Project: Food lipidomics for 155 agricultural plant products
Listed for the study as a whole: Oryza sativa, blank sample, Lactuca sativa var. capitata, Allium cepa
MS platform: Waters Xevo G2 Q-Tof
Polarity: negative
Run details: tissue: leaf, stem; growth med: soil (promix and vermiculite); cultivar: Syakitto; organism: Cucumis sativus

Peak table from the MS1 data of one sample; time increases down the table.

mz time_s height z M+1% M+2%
938.5347 510 5.5e2 - - -
672.4735 510 4.6e2 - - -
219.8465 511 2.4e2 - - -
696.4714 511 2.3e2 - - -
732.4460 511 3.1e2 1 37 -
697.4693 511 2.1e2 - - -
699.5077 512 2.6e2 - - -
123.0537 512 2.3e2 - - -
696.4595 512 2.4e2 - - -
148.0546 513 2.0e2 - - -
195.8109 513 7.1e2 - - -
938.5558 513 3.7e2 - - -
697.4862 514 3.3e2 - - -
695.4617 514 4.2e2 - - -
219.8472 514 3.8e2 - - -
952.5206 514 2.3e2 - - -
691.4366 514 7.2e2 - - -
324.7099 514 5.1e2 - - -
106.0413 515 2.8e2 - - -
673.4863 515 2.1e2 - - -
695.4787 515 6.1e2 - - -
146.9679 515 3.4e2 - - -
324.7181 515 2.4e2 - - -
951.5266 515 2.1e2 - - -
187.9449 515 2.1e2 - - -
322.7152 515 3.7e2 - - -
159.9768 516 4.2e2 - - -
123.0561 516 3.3e2 - - -
691.4453 516 7.1e2 - - -
142.8846 516 2.9e2 - - -
734.4532 516 2.4e2 - - -
320.7190 517 3.6e2 - - -
199.8073 517 5.7e2 - - -
951.5072 517 3.4e2 - - -
101.9335 517 2.6e2 - - -
182.8371 517 3.2e2 - - -
101.9371 517 2.7e2 - - -
106.0387 518 4.3e2 - - -
136.0486 518 2.2e2 - - -
694.4586 518 5.3e2 - - -
299.1998 518 4.9e2 - - -
732.4416 518 4.4e2 1 42 -
144.8823 519 4.2e2 - - -
699.4840 519 3.0e2 - - -
124.0511 519 2.3e2 - - -
755.4261 519 2.1e2 - - -
729.4290 519 2.0e2 - - -
673.4874 519 5.1e2 - - -
322.7124 519 3.4e2 - - -
756.4478 520 3.1e2 - - -
130.0402 520 2.9e2 - - -
939.5315 520 3.0e2 - - -
671.4619 520 7.8e2 - - -
146.9613 520 3.1e2 - - -
148.0515 520 2.8e2 - - -
320.7218 520 2.3e2 - - -
187.9387 521 2.4e2 - - -
672.4706 521 3.9e2 1 40 -
952.5286 521 2.0e2 - - -
937.5276 521 6.1e2 - - -
695.4758 521 4.2e2 1 59 -
322.7186 522 4.9e2 - - -
142.8829 522 3.5e2 - - -
255.8259 522 2.4e2 - - -
124.0533 522 4.3e2 - - -
137.0109 522 2.3e2 - - -
180.8385 523 7.6e2 - - -
692.4416 523 3.9e2 - - -
756.4535 523 4.0e2 - - -
672.4661 524 3.2e2 - - -
937.5424 524 5.7e2 - - -
754.4325 524 2.4e2 - - -
182.8399 524 2.4e2 - - -
195.8122 524 5.0e2 - - -
221.8447 524 3.4e2 - - -
137.0076 524 2.1e2 - - -
123.0577 524 2.1e2 - - -
320.7174 524 3.5e2 - - -
107.0239 524 2.1e2 - - -
673.4890 524 2.0e2 - - -
197.8109 525 5.4e2 - - -
952.5187 525 2.1e2 - - -
144.8830 525 3.8e2 - - -
791.4117 525 2.3e2 - - -
106.0421 525 3.1e2 - - -
134.0348 525 2.3e2 - - -
299.1983 525 6.8e2 - - -
699.4948 525 1.9e2 - - -
124.0505 526 3.5e2 - - -
696.4703 526 3.5e2 - - -
697.4824 526 3.0e2 - - -
939.5351 526 3.3e2 - - -
148.0513 526 2.0e2 - - -
101.9357 526 3.2e2 - - -
219.8484 527 3.9e2 - - -
819.5267 527 2.1e2 - - -
121.0382 527 2.8e2 - - -
146.9666 527 3.7e2 - - -
938.5403 527 3.4e2 - - -
119.0248 527 2.6e2 - - -
123.0554 528 2.1e2 - - -
106.0392 528 3.0e2 - - -
780.4569 528 1.9e2 - - -
299.2044 528 7.0e2 - - -
136.0497 529 2.9e2 - - -
951.5034 529 2.1e2 - - -
791.4128 529 2.0e2 - - -
757.4591 529 2.2e2 - - -
195.8182 529 3.6e2 - - -
732.4541 529 2.3e2 1 74 -
146.9673 530 3.2e2 - - -
130.0426 530 2.5e2 - - -
755.4525 530 1.9e2 - - -
695.4652 530 7.4e2 - - -
691.4357 530 7.1e2 - - -
101.9330 530 2.9e2 - - -
106.0420 530 2.9e2 - - -
952.5203 530 2.8e2 - - -
734.4649 530 2.6e2 - - -
758.4582 530 2.2e2 - - -
672.4666 531 5.6e2 - - -
754.4307 531 4.4e2 - - -
947.7781 531 3.5e2 - - -
791.3971 531 1.9e2 - - -
159.9787 531 2.8e2 - - -
322.7123 531 2.7e2 - - -
146.9635 532 3.0e2 - - -
673.4712 532 2.9e2 - - -
134.8957 532 2.3e2 - - -
756.4481 532 4.5e2 - - -
257.8174 532 3.4e2 - - -
187.9387 532 3.0e2 - - -
322.7179 532 4.4e2 - - -
134.0360 533 1.9e2 - - -
732.4416 533 5.2e2 - - -
182.8350 533 2.7e2 - - -
697.4764 533 2.6e2 - - -
692.4442 534 4.3e2 - - -
148.0488 534 2.1e2 - - -
299.2008 535 5.3e2 - - -
696.4659 535 2.3e2 - - -
699.5179 535 5.1e2 - - -
952.5362 535 3.5e2 - - -
695.4745 535 6.8e2 - - -
219.8476 535 3.9e2 - - -
954.5167 536 3.8e2 - - -
162.8405 536 3.2e2 - - -
199.8059 536 3.2e2 - - -
187.9452 536 2.7e2 - - -
697.4840 536 2.4e2 - - -
142.8832 536 2.9e2 - - -
221.8446 536 2.6e2 - - -
693.4457 537 6.8e2 - - -
954.5383 537 2.5e2 - - -
820.5330 537 2.2e2 - - -
955.5250 538 2.2e2 - - -
197.8116 538 7.5e2 - - -
101.9331 538 3.6e2 - - -
951.5230 538 3.6e2 - - -
107.0256 538 2.2e2 - - -
195.8118 539 6.8e2 - - -
134.8949 539 2.4e2 - - -
953.5186 539 3.6e2 - - -
137.0083 539 2.6e2 - - -
697.4787 539 2.2e2 - - -
123.0580 539 2.2e2 - - -
137.0337 540 2.6e2 - - -
187.9426 540 2.4e2 - - -
121.0417 540 3.2e2 - - -
670.4612 540 5.0e2 - - -
146.9681 540 3.0e2 - - -
693.4529 540 7.0e2 - - -
144.8824 541 4.0e2 - - -
756.4580 541 3.0e2 - - -
819.5329 541 5.2e2 - - -
134.0373 541 2.8e2 - - -
137.0133 541 1.9e2 - - -
672.4723 541 3.9e2 - - -
322.7205 541 3.7e2 - - -
106.0417 541 3.4e2 - - -
219.8492 541 2.8e2 - - -
138.0215 541 2.2e2 - - -
107.0254 541 2.1e2 - - -
952.5166 542 4.1e2 1 58 -
939.5394 542 4.2e2 - - -
146.9651 542 3.8e2 - - -
219.8456 543 2.6e2 - - -
257.8238 543 2.4e2 - - -
430.6300 543 4.9e2 - - -
320.7240 543 3.2e2 - - -
134.0351 543 3.0e2 - - -
670.4543 544 6.2e2 - - -
195.8126 544 5.4e2 - - -
123.0546 544 2.6e2 - - -
158.8916 544 2.4e2 - - -
221.8442 544 2.2e2 - - -
199.8051 544 2.9e2 - - -
756.4446 544 2.6e2 - - -
673.4708 544 4.3e2 - - -
159.9811 544 2.0e2 - - -
952.5538 545 2.1e2 - - -
727.4104 545 1.9e2 - - -
694.4544 545 3.6e2 - - -
732.4428 545 3.1e2 - - -
257.8210 545 3.0e2 - - -
124.0499 545 2.4e2 - - -
121.0430 545 2.3e2 - - -
696.4848 545 2.2e2 - - -
199.8093 545 4.8e2 - - -
324.7144 546 5.2e2 - - -
160.8920 546 3.4e2 - - -
697.4809 547 3.6e2 - - -
243.9067 547 2.7e2 - - -
952.5068 547 2.6e2 - - -
136.0528 547 2.2e2 - - -
107.0252 547 2.0e2 - - -
197.8108 547 5.4e2 - - -
939.5077 547 3.4e2 - - -
195.8108 547 5.5e2 - - -
144.8835 548 4.3e2 - - -
219.8506 548 3.0e2 - - -
485.2858 548 2.5e2 - - -
734.4546 548 2.4e2 - - -
695.4666 549 5.8e2 - - -
106.0408 549 2.5e2 - - -
951.5166 549 2.3e2 - - -
142.8832 550 3.0e2 - - -
692.4355 550 4.3e2 - - -
732.4410 550 2.9e2 - - -
136.0502 550 2.5e2 - - -
754.4239 550 2.9e2 - - -
951.4979 551 2.1e2 - - -
734.4589 551 2.9e2 - - -
697.4855 551 2.6e2 - - -
939.5453 551 2.5e2 - - -
110.0362 551 2.2e2 - - -
691.4411 552 6.6e2 1 42 -
938.5430 552 3.4e2 - - -
221.8461 552 3.2e2 - - -
167.1165 552 2.7e2 - - -
159.9783 552 2.4e2 - - -
699.4986 552 2.2e2 - - -
134.8950 552 2.1e2 - - -
195.8135 552 6.5e2 - - -
199.8012 552 4.1e2 - - -
757.4551 552 2.4e2 - - -
697.4739 552 1.9e2 - - -
694.4607 553 3.8e2 - - -
951.5236 553 3.1e2 - - -
134.0354 553 2.2e2 - - -
756.4558 553 3.5e2 - - -
758.4653 553 2.5e2 - - -
219.8461 554 3.5e2 - - -
142.8793 554 3.3e2 - - -
148.0520 554 2.6e2 - - -
695.4660 554 5.8e2 - - -
299.2010 554 4.4e2 - - -
754.4281 554 2.7e2 - - -
199.8078 555 3.1e2 - - -
146.9651 555 2.9e2 - - -
136.0508 555 2.2e2 - - -
115.0083 555 2.1e2 - - -
756.4439 556 6.0e2 - - -
694.4539 556 3.5e2 - - -
144.8833 556 5.1e2 - - -
127.0514 556 2.0e2 - - -
101.9342 557 3.2e2 - - -
197.8111 557 6.1e2 - - -
121.0385 557 2.9e2 - - -
938.5333 557 3.9e2 - - -
952.5233 557 2.0e2 - - -
137.0378 557 2.0e2 - - -
145.0463 557 2.0e2 - - -
195.8123 558 6.0e2 - - -
732.4485 558 3.5e2 - - -
107.0275 558 2.5e2 - - -
767.4175 558 3.6e2 - - -
187.9389 558 2.3e2 - - -
199.8062 559 4.0e2 - - -
106.0403 559 2.0e2 - - -
692.4451 559 3.2e2 - - -
112.9990 559 2.4e2 - - -
322.7166 559 4.5e2 - - -
136.0500 559 2.3e2 - - -
732.4639 560 2.7e2 - - -
146.8803 560 2.3e2 - - -
159.9810 560 2.2e2 - - -
672.4795 560 5.8e2 1 49 -
696.4825 560 2.7e2 - - -
318.7210 560 2.1e2 - - -
754.4222 560 3.2e2 - - -
485.2853 560 2.5e2 - - -
756.4445 561 3.9e2 - - -
673.4705 561 2.9e2 - - -
148.0555 561 2.7e2 - - -
670.4540 561 7.6e2 - - -
938.5236 561 3.2e2 - - -
146.9684 561 3.0e2 - - -
732.4475 561 2.8e2 - - -
938.5539 562 3.6e2 - - -
430.6343 562 2.4e2 - - -
137.0357 562 2.3e2 - - -
670.4576 562 7.7e2 - - -
692.4377 562 5.4e2 - - -
219.8439 562 3.8e2 - - -
952.5206 562 3.4e2 - - -
197.8089 562 6.3e2 - - -
124.0530 563 4.0e2 - - -
195.8115 563 4.0e2 - - -
320.7193 563 4.6e2 - - -
106.0408 563 2.4e2 - - -
136.0519 563 2.9e2 - - -
123.0570 564 3.6e2 - - -
696.4688 564 3.0e2 - - -
202.9302 564 3.0e2 - - -
938.5349 564 3.6e2 - - -
199.8069 564 2.7e2 - - -
695.4737 564 6.8e2 - - -
697.4839 564 3.5e2 - - -
257.8209 564 3.5e2 - - -
755.4318 564 2.3e2 - - -
101.9334 565 3.2e2 - - -
756.4277 565 2.2e2 - - -
159.9797 565 3.0e2 - - -
137.0319 565 2.5e2 - - -
951.5267 565 3.0e2 - - -
134.0356 565 2.0e2 - - -
219.8453 565 2.8e2 - - -
939.5278 566 2.4e2 - - -
115.9192 566 3.8e2 - - -
123.0555 566 2.4e2 - - -
938.5434 567 6.6e2 1 48 -
195.8143 567 5.4e2 - - -
197.8119 567 4.1e2 - - -
937.5334 567 5.6e2 - - -
221.8474 567 4.5e2 - - -
951.5066 567 4.5e2 - - -
139.0074 567 2.9e2 - - -
732.4374 567 2.8e2 - - -
697.4845 567 3.7e2 - - -
144.8836 567 3.2e2 - - -
695.4695 568 6.3e2 - - -
146.9666 568 3.6e2 - - -
952.5225 568 2.2e2 - - -
197.8053 568 5.4e2 - - -
756.4366 568 3.4e2 - - -
121.0426 568 3.2e2 - - -
937.5466 568 4.8e2 - - -
142.8841 569 2.8e2 - - -
199.8061 569 2.5e2 - - -
136.0541 569 2.9e2 - - -
673.4747 569 2.4e2 - - -
124.0539 570 2.3e2 - - -
195.8123 570 6.4e2 - - -
144.8825 570 4.0e2 - - -
257.8185 570 2.9e2 - - -
951.5239 570 2.7e2 - - -
197.8084 570 6.2e2 - - -
299.2004 570 5.6e2 - - -
146.9640 571 4.0e2 - - -
699.5068 571 2.6e2 - - -
732.4454 571 3.1e2 - - -
123.0595 571 3.0e2 - - -
136.0521 571 2.5e2 - - -
288.7597 571 3.2e2 - - -
221.8437 571 2.9e2 - - -
199.8071 572 3.4e2 - - -
939.5301 572 3.4e2 - - -
219.8478 572 3.2e2 - - -
671.4636 573 7.5e2 - - -
146.9664 573 5.1e2 - - -
124.0516 573 3.0e2 - - -
138.0170 573 2.1e2 - - -
755.4283 573 2.9e2 - - -
116.9277 574 1.9e2 - - -
670.4546 574 7.2e2 - - -
938.5396 574 4.3e2 - - -
106.0392 574 2.4e2 - - -
952.5110 574 2.5e2 - - -
692.4412 575 3.2e2 - - -
112.9993 575 2.0e2 - - -
939.5426 575 2.5e2 - - -
697.4854 575 3.0e2 - - -
148.0530 576 3.0e2 - - -
789.4034 576 2.7e2 - - -
107.0255 576 1.9e2 - - -
300.2088 576 4.7e2 - - -
322.7162 576 3.5e2 - - -
159.9777 576 2.1e2 - - -
124.0541 576 2.0e2 - - -
732.4445 577 4.2e2 - - -
219.8488 577 2.9e2 - - -
951.5162 577 2.8e2 - - -
195.8111 577 5.0e2 - - -
265.1470 577 2.0e2 - - -
670.4564 577 6.0e2 - - -
673.4751 577 2.0e2 - - -
146.9654 577 4.1e2 - - -
319.2278 578 3.9e2 - - -
221.8440 578 2.5e2 - - -
